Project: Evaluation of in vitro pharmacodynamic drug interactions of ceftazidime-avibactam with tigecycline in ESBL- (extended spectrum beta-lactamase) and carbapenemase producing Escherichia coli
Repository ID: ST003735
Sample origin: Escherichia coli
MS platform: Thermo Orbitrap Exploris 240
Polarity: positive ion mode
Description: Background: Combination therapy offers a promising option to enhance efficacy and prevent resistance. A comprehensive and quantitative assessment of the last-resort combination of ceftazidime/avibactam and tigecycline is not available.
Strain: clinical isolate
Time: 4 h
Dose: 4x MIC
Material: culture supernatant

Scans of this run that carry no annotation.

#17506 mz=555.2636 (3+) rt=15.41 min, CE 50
187.1085 210
200.5181 179
228.4072 999
243.1244 181
605.7806 215
725.3522 223
924.6405 194

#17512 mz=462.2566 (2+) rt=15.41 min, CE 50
127.0866 157
129.1032 169
197.1024 157
228.3977 468
228.4300 999
244.1660 163
455.2400 294
462.2552 153
595.3268 170
652.3567 141

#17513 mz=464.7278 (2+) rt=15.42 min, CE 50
106.3824 155
221.6564 129
228.4177 999
327.2947 160
328.9481 141
731.0211 137

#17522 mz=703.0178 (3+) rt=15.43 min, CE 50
171.0771 204
172.1053 121
177.6056 120
184.5270 112
228.4185 362
354.1569 132
703.0206 999
918.9650 143

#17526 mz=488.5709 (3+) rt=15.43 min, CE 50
152.0337 110
162.4477 81
202.2995 81
228.4005 793
228.4327 999
367.1642 98
554.8141 91
582.2975 126
639.8126 97

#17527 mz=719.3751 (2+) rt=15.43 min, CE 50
165.9023 160
171.0763 261
226.4597 133
228.4178 999
443.2372 181
634.3260 425
693.7467 152

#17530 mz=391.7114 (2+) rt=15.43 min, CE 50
84.0807 999
110.0711 579
129.1020 140
130.0503 149
147.0763 117
228.4209 410
244.1317 109
306.7682 114
369.6055 126
380.1376 135

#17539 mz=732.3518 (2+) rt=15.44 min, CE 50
160.4283 163
175.1201 214
197.1033 169
228.4050 243
228.4332 203
301.5048 148
340.2411 153
582.2982 768
640.3190 180
732.3551 999

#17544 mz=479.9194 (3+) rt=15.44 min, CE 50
154.2132 66
164.4136 64
189.8915 56
228.4173 999
1275.2542 88
1339.0204 71

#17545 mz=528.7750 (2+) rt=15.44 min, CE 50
127.0856 75
129.1024 245
154.2017 80
187.1084 73
207.5710 65
220.1977 74
228.4175 999
842.4119 70
870.4497 111

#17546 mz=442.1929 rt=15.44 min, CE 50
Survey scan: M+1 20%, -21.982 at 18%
70.0650 991
84.0809 999
110.0714 706
123.9335 571
144.0348 548
156.0774 548
194.8121 542
268.0945 611

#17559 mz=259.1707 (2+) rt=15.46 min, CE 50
56.0496 74
70.0651 143
84.0446 94
84.0807 999
86.0964 169
129.1021 117
130.1971 69
228.4261 378
261.5514 69

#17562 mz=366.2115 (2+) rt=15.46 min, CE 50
84.0808 240
86.0964 354
112.0873 192
151.1470 173
159.0785 195
228.4275 999
409.8681 203
533.5193 189

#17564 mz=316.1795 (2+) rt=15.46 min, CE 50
70.0649 728
72.0808 603
84.0806 999
129.1021 666
156.7265 155
175.1179 243
228.4244 994
331.2087 203
417.4986 155
628.7114 158

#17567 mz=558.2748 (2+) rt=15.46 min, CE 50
129.0662 246
129.1024 370
228.3413 229
228.3873 272
228.4096 999
228.4703 336
283.4119 225
365.6946 311
380.8427 221
730.3805 552

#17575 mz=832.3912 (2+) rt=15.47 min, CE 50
171.0749 153
187.1072 123
217.7769 119
228.4016 801
228.4341 728
487.9727 114
832.3917 999
966.4727 133
1220.0024 112
1384.0090 131

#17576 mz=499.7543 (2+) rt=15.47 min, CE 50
118.0016 150
127.0867 250
128.0723 149
228.4050 999
228.4356 403
290.8560 145
360.7553 175
422.9536 155
645.3298 197

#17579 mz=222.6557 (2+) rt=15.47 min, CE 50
58.8347 105
60.0557 180
70.0651 999
86.0967 212
166.1135 102
176.3058 123
228.4166 551
240.3788 109
307.3853 118
381.1341 111

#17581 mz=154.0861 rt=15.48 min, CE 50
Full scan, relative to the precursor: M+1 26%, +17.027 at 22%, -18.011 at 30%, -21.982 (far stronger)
100.1175 187
108.0809 630
126.0547 315
154.0859 999

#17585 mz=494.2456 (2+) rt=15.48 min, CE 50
178.8026 214
228.4179 999
228.4892 206
399.1327 235
403.7630 239
967.4832 240

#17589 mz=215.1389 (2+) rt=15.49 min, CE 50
70.0650 999
72.0807 32
116.0704 22
215.1394 54

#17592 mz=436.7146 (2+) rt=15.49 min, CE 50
115.0866 129
127.0875 112
129.1019 112
145.5910 81
158.3229 89
228.4054 999
228.4376 397
244.1660 118
501.2032 165
629.2580 145

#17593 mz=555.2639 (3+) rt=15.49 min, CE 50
187.1069 612
228.3996 631
228.4318 999
293.9656 267
385.2281 285
415.3957 259
516.7289 246
605.7874 571
725.3415 341
1490.9315 299

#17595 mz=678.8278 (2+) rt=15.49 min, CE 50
178.4385 191
228.4020 999
228.4345 769
465.4745 210
924.6045 239

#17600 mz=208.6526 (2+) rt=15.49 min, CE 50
58.6410 57
70.0651 556
84.0808 250
86.0966 191
123.5128 57
134.5372 56
181.0953 63
228.4176 999
287.4685 62
288.8204 68

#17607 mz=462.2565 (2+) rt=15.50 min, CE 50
127.0868 560
129.1023 470
169.1090 791
197.1035 438
228.4068 765
244.1658 461
455.2342 999
595.3296 603
652.3528 617
680.3487 626

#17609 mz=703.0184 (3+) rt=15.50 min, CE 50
171.0767 164
212.5951 117
228.4269 999
358.9584 108
403.0508 113
577.7652 104
663.8461 112
703.0204 759
780.8983 224
1545.0679 131

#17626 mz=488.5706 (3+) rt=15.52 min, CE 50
228.4062 999
228.4384 373
242.7874 101
802.0665 113
809.0668 111

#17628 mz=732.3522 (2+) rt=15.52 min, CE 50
160.6325 163
171.0780 162
228.4083 999
228.4391 326
582.2972 411
732.3591 463

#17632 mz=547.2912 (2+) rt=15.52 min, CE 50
129.1023 539
228.4148 999
379.7824 269
593.2195 281
609.3137 908

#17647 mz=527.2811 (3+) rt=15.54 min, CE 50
158.4265 90
194.5968 105
228.3951 192
228.4265 999
867.4450 95

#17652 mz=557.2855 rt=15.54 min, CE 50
70.0649 999
71.0683 162
84.0807 332
129.1021 259

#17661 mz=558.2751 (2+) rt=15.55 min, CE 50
116.0719 55
120.9784 55
129.0655 57
129.1025 145
165.5282 52
228.3961 263
228.4278 999
365.6928 64
384.1555 61
730.3906 139

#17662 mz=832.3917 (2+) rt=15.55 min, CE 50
152.0821 117
228.3997 702
228.4324 999
252.6605 123
832.3927 470

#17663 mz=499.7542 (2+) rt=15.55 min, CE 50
115.0872 170
228.4019 999
228.4341 837
303.2094 96
473.5201 101
645.3346 264

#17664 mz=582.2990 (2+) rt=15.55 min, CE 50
127.0867 152
143.0823 265
155.0814 165
171.0769 137
197.1033 344
228.4059 999
228.4383 351
582.2924 557
651.3255 186
950.4633 216

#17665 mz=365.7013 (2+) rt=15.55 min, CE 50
82.8618 64
94.3439 87
99.3539 69
115.0859 80
138.5058 67
228.4039 999
228.4363 626
231.8309 75
340.3754 63
423.8556 65

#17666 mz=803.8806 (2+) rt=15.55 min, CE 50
171.0779 151
228.3971 309
228.4279 999
361.9720 167
454.2360 164
507.6933 149
533.6251 172
570.5302 185
803.8859 592
901.9292 168

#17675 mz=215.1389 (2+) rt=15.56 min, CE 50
60.0555 41
70.0650 999
72.0807 43
116.0705 27
175.1190 24
215.1395 47

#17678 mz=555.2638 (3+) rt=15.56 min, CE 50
155.6813 195
187.1074 380
228.4056 999
228.4363 407
253.9329 199
445.7183 197
539.1492 238
605.7835 517
795.0857 218

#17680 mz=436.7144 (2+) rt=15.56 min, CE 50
114.4095 113
228.4176 999
228.4390 96
256.7223 117

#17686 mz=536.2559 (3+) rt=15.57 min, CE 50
160.4755 243
184.0795 210
187.1059 252
228.4254 999
233.2008 231
269.6023 256
383.7668 217
1247.2119 254
1387.6473 290

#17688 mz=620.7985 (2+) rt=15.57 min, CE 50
136.2019 223
156.9302 227
222.6034 209
228.3696 315
228.4248 999
228.4444 437
256.8980 283
423.9257 233
1086.5206 455

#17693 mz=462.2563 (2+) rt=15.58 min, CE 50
127.0864 319
129.1022 395
147.1134 302
228.4089 999
228.4398 298
244.1652 281
455.2353 787
595.3269 338
652.3521 486
680.3497 344

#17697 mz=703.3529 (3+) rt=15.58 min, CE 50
168.5550 160
171.0763 326
173.6563 168
228.4076 812
703.3500 999
781.4054 198

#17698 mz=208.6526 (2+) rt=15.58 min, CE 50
58.7074 98
70.0650 999
84.0445 127
84.0808 818
86.0965 279
129.1023 194
130.5701 103
181.0974 111
228.4039 131
228.4299 150

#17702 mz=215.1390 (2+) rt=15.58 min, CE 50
55.0542 75
70.0651 248
71.4797 61
72.0807 999
84.0809 198
183.6660 62
228.4049 384
228.4369 199
259.8724 68
288.6247 66

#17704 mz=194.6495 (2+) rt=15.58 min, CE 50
61.1447 42
69.0697 57
70.0650 65
74.6405 40
84.0807 522
86.0966 120
96.3359 40
135.0450 43
152.0369 44
228.4175 999

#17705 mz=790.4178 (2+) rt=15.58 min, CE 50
163.0934 52
177.1988 56
228.3913 71
228.4175 999
307.9077 54
562.3059 84
616.7219 59
790.4266 125
853.5571 53
865.3458 62

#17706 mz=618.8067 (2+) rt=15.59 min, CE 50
197.1026 414
228.3627 242
228.4177 999
382.7858 183
618.8089 546

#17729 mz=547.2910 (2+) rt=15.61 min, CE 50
129.1026 509
228.3988 539
228.4304 999
375.8081 210
413.2979 234
489.0337 197
535.2609 253
581.3201 328
609.3079 735
610.3155 238

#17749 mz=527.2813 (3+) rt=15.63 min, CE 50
181.3882 65
185.6799 61
228.4176 999
329.3726 65
490.9059 55
640.8466 56
641.3363 60
654.8430 104

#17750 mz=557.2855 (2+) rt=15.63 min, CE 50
121.9639 248
124.3741 266
127.0875 364
129.1023 717
186.7242 227
228.4281 999
268.6070 235
398.6161 252
572.0740 255
824.4101 286

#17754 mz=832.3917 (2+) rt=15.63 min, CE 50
201.2059 69
202.9033 72
208.1474 72
228.3939 127
228.4244 999
823.1979 71
832.3963 252
1223.1377 72
1372.5492 85

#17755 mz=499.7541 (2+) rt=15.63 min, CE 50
228.4100 999
284.3120 809
485.4329 947

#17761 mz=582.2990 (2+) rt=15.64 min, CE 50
127.0865 175
143.0815 278
171.0764 302
197.1037 442
214.1304 210
390.7048 204
582.2994 999
651.3212 176
683.3471 182
950.4724 349

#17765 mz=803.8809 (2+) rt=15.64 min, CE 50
185.7907 116
196.9922 127
228.4182 999
607.6518 127
803.8861 502
810.7595 149
996.7084 158

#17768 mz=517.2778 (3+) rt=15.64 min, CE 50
157.6442 218
228.4278 999
439.2366 223
652.3525 199

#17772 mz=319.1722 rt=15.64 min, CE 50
70.0651 349
76.1557 158
81.2988 167
84.6626 180
103.0305 172
173.3795 160
228.4171 999
240.3373 206
243.3751 176

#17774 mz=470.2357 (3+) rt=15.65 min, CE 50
223.9043 149
228.4175 999
276.7896 168
597.8046 322
598.3065 242

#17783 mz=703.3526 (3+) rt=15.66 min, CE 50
228.4230 999
261.1252 80
703.3530 248

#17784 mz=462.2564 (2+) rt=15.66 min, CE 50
119.7170 93
155.0816 109
228.4174 999
248.1053 102
260.0779 119
330.2404 125
367.3908 106

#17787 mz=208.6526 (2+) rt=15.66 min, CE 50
55.9128 206
70.0650 986
84.0444 445
84.0808 718
86.0962 230
119.1014 191
181.0978 322
228.3991 422
228.4299 999
235.7829 195

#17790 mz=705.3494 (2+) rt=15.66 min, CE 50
187.1071 360
189.5056 214
228.3991 478
228.4304 999
317.9492 235
669.3256 272
705.3535 874

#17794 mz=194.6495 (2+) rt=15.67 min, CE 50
56.0494 40
67.0542 26
69.0698 63
84.0807 999
86.0963 169
129.1026 57

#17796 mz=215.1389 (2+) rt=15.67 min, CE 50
70.0650 999
72.0808 29
116.0705 22
215.1389 48
228.4214 28

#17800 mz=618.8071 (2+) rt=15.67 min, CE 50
143.0818 356
171.0768 320
178.2931 238
197.1032 606
226.0721 294
228.4133 606
244.1275 375
618.8073 999
1023.4892 365

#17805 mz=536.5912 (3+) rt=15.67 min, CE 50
166.5452 216
203.6638 189
228.3995 509
228.4312 999
268.5432 185
340.0955 190
852.7803 227
1097.3984 237
1143.1437 209

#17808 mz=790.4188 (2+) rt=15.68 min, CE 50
167.8999 164
188.9784 163
228.4226 999
386.1417 198
391.0522 167
562.3005 338
633.3391 161
790.4277 342
836.0868 158

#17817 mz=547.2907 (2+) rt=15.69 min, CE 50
129.1027 198
228.4270 999
251.4602 169
297.3818 172
478.6586 165
511.5911 182
581.3141 194
599.7595 175
609.3109 518
828.4853 192

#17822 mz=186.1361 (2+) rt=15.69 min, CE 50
56.0495 37
69.0698 72
70.0651 32
84.0807 999
85.0840 101
86.0964 130
129.1027 41
228.4172 99

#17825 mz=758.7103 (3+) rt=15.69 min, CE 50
228.4173 999
392.1237 129
402.7538 121

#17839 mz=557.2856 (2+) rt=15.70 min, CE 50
117.9305 237
127.1807 249
129.1024 416
199.9169 238
228.4037 999
228.4348 612
299.1558 242
568.0385 265
632.2562 247
984.6861 235

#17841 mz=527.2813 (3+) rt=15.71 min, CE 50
228.3943 180
228.4252 999
640.8434 100
647.3415 97
725.4099 100
951.6046 131

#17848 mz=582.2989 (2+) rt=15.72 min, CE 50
127.0868 200
143.0817 168
171.0765 225
175.1184 160
197.1033 383
228.4140 144
582.2993 999
651.3193 198
683.3478 129
950.4636 299

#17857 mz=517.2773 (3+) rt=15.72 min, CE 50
228.4118 999
633.1151 122
892.6409 120

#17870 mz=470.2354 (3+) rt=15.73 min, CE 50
208.4976 59
228.3958 247
228.4276 999

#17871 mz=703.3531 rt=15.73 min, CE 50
86.0601 172
98.6252 143
104.3819 151
115.4348 126
129.1023 160
228.4173 999

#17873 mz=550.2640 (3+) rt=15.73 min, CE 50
173.4856 75
228.4014 999
228.4337 830
409.3920 76
635.5222 84

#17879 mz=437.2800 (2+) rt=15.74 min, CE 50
129.1022 355
196.7359 214
228.4076 999
228.4387 365
531.8018 209
539.8707 237

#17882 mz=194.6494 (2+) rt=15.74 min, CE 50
56.0494 29
67.0541 25
69.0698 72
84.0807 999
86.0963 173
129.1021 72
186.1358 26

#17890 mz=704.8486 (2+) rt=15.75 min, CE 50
187.1070 70
228.4174 999
244.1332 52
278.3371 64
314.6866 53
326.4698 58
503.7202 60
617.0409 57
704.8497 174

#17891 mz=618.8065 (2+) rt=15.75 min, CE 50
228.4176 999
297.6654 110
610.1026 108
618.8108 382
1023.4883 114

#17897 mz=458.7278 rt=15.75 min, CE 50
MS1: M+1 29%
53.8952 255
70.0653 865
84.0444 618
84.0807 826
86.0601 999
96.0450 265
102.0553 424
129.1022 642
220.1697 312

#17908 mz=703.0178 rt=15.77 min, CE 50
84.0440 940
86.0598 999
99.0618 879
243.1342 819
262.2025 748
316.3805 748
323.6868 855
622.8292 900

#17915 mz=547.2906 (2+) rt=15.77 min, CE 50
119.1530 321
129.1017 430
177.1101 330
228.4010 668
228.4310 999
326.6962 404

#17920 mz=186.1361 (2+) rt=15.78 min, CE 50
56.0495 35
69.0698 61
84.0807 999
85.0841 21
86.0963 137
129.1020 43

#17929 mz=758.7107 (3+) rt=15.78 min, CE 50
172.4562 245
190.9573 257
211.4814 223
228.4023 999
228.4343 739
451.3423 235
1307.6725 304

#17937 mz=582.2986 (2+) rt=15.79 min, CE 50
127.0866 195
143.0815 238
155.0819 216
171.0767 362
197.1029 412
228.4179 222
582.3007 999
651.3233 178
683.3467 180
950.4611 336

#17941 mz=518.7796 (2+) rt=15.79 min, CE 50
129.1019 458
177.6577 304
214.1422 320
228.4008 952
228.4329 999
370.6659 278
438.9303 268
552.2945 567

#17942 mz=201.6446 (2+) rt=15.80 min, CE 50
59.8683 82
70.0650 629
72.0808 300
84.0807 999
112.0870 101
129.1020 84
130.0864 94
157.1089 83
175.1189 104
228.4072 361

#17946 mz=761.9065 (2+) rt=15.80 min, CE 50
160.0380 155
185.3991 146
228.4097 999
229.3285 146
606.8307 163

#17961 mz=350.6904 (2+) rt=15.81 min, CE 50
84.0807 152
122.3152 59
123.7669 62
228.4240 999
303.6284 73
329.1560 118
420.1397 70
457.2188 82
488.3949 60

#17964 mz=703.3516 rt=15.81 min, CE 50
84.0440 999
86.0601 842
156.0294 739
223.7967 832
254.7938 762
460.1058 876

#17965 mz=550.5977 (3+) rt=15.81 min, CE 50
157.6741 83
178.7829 92
192.1124 75
228.3918 87
228.4173 999
254.1568 80
476.6003 111
859.1134 99
1097.4320 105

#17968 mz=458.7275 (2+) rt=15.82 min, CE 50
102.0553 241
129.1023 522
137.7497 148
141.5135 188
159.0770 171
177.3540 144
215.8051 149
226.3821 171
228.4245 999
845.0882 167

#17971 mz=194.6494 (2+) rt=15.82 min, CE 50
56.0496 25
67.0541 24
69.0699 66
70.0652 39
84.0806 999
86.0963 185
129.1017 74
228.4105 52
285.3582 20

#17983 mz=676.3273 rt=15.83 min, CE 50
86.0598 290
126.3586 142
222.1140 175
228.3986 230
228.4285 999
239.5569 201
399.5598 156

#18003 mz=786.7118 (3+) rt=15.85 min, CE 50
182.6527 344
228.4117 999
259.7875 363
317.2879 357
338.0204 306
1348.4283 351
1489.4520 366
1593.9292 425
1825.3458 425

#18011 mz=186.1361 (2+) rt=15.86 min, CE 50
56.0497 33
69.0699 69
72.0518 28
82.4073 33
84.0807 999
86.0965 158
129.1022 49
161.4440 33
167.7336 33
228.4207 60
